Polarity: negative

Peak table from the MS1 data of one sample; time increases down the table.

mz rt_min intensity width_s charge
134.888 7.62 6.1e0 11 -
172.952 7.62 3.0e0 8 -
175.895 7.64 6.1e0 9 -
492.741 7.64 5.1e0 9 -
136.895 7.64 5.1e0 13 -
342.847 7.65 7.1e0 7 -
112.984 7.65 6.6e0 5 -
199.844 7.65 4.1e0 14 -
103.919 7.69 1.0e1 11 -
118.931 7.69 9.0e0 13 -
134.894 7.69 8.1e0 11 -
145.896 7.70 1.4e1 12 -
188.885 7.70 9.7e0 7 -
118.927 7.74 9.1e0 14 -
259.816 7.74 8.9e0 11 -
245.861 7.74 8.0e0 7 -
202.897 7.75 1.0e1 8 -
246.811 7.75 7.1e0 10 -
154.946 7.75 6.1e0 10 -
100.931 7.77 1.6e1 19 -
246.938 7.77 9.1e0 8 -
187.882 7.77 9.1e0 11 -
264.816 7.77 9.1e0 10 -
1038.335 7.77 4.1e0 9 -
125.876 7.81 6.1e0 7 -
190.888 7.82 1.1e1 7 -
192.889 7.82 9.1e0 8 -
174.862 7.84 1.7e1 10 -
270.868 7.84 1.3e1 3 -
244.852 7.84 1.0e1 8 -
163.891 7.84 8.1e0 8 -
1006.333 7.86 7.8e0 9 -
322.750 7.87 6.1e0 6 -
184.888 7.89 7.6e0 5 -
125.872 7.91 3.0e0 7 -
187.885 7.92 8.1e0 8 -
103.922 7.92 7.1e0 18 -
958.303 7.92 5.1e0 11 -
304.779 7.94 1.2e1 5 -
534.174 7.94 1.0e1 4 -
237.145 7.94 9.1e0 10 -
344.861 7.94 5.1e0 10 -
123.965 7.94 3.0e0 7 -
148.900 7.96 1.9e1 23 -
142.895 7.96 1.6e1 11 -
306.781 7.96 1.5e1 12 -
352.842 7.96 5.1e0 4 -
405.726 7.96 3.0e0 8 -
117.926 7.99 1.4e1 31 -
134.895 7.99 7.1e0 10 -
991.317 7.99 5.1e0 8 -
238.871 8.01 5.1e0 6 -
361.709 8.01 4.1e0 10 -
176.845 8.03 2.0e1 7 -
262.817 8.03 1.3e1 9 -
101.967 8.03 9.6e0 8 -
401.811 8.03 6.1e0 6 -
143.896 8.04 1.8e1 17 -
302.792 8.04 1.0e1 10 -
174.857 8.06 1.5e1 12 -
302.778 8.06 1.2e1 12 -
250.938 8.08 1.5e1 12 -
304.784 8.08 1.4e1 11 -
245.813 8.09 8.1e0 7 -
475.101 8.13 8.1e0 9 -
132.868 8.13 4.1e0 7 -
178.842 8.15 1.6e1 24 -
244.856 8.15 9.9e0 10 -
103.919 8.15 7.1e0 16 -
177.867 8.15 7.1e0 6 -
319.751 8.15 5.9e0 9 -
969.364 8.16 5.1e0 9 -
258.820 8.18 1.0e1 10 -
184.893 8.18 6.1e0 10 -
527.306 8.18 5.1e0 9 -
167.971 8.18 5.1e0 7 -
344.857 8.20 8.8e0 8 -
232.927 8.20 6.1e0 7 -
123.903 8.20 5.1e0 11 -
529.691 8.20 4.1e0 5 -
248.940 8.21 1.3e1 9 -
261.814 8.21 1.0e1 12 -
260.819 8.21 8.8e0 9 -
1008.363 8.21 5.1e0 6 -
150.914 8.21 3.0e0 7 -
143.901 8.23 1.6e1 11 -
256.835 8.25 6.1e0 6 -
270.853 8.25 5.8e0 11 -
402.801 8.25 5.4e0 9 -
553.230 8.26 5.1e0 5 -
190.924 8.28 1.0e1 16 -
102.965 8.28 8.6e0 12 -
174.897 8.28 8.1e0 6 -
222.826 8.28 4.1e0 9 -
118.926 8.30 1.0e1 13 -
132.866 8.30 4.1e0 9 -
187.845 8.30 3.0e0 8 -
114.932 8.32 8.1e0 20 -
143.896 8.33 1.7e1 14 -
145.894 8.35 1.6e1 7 -
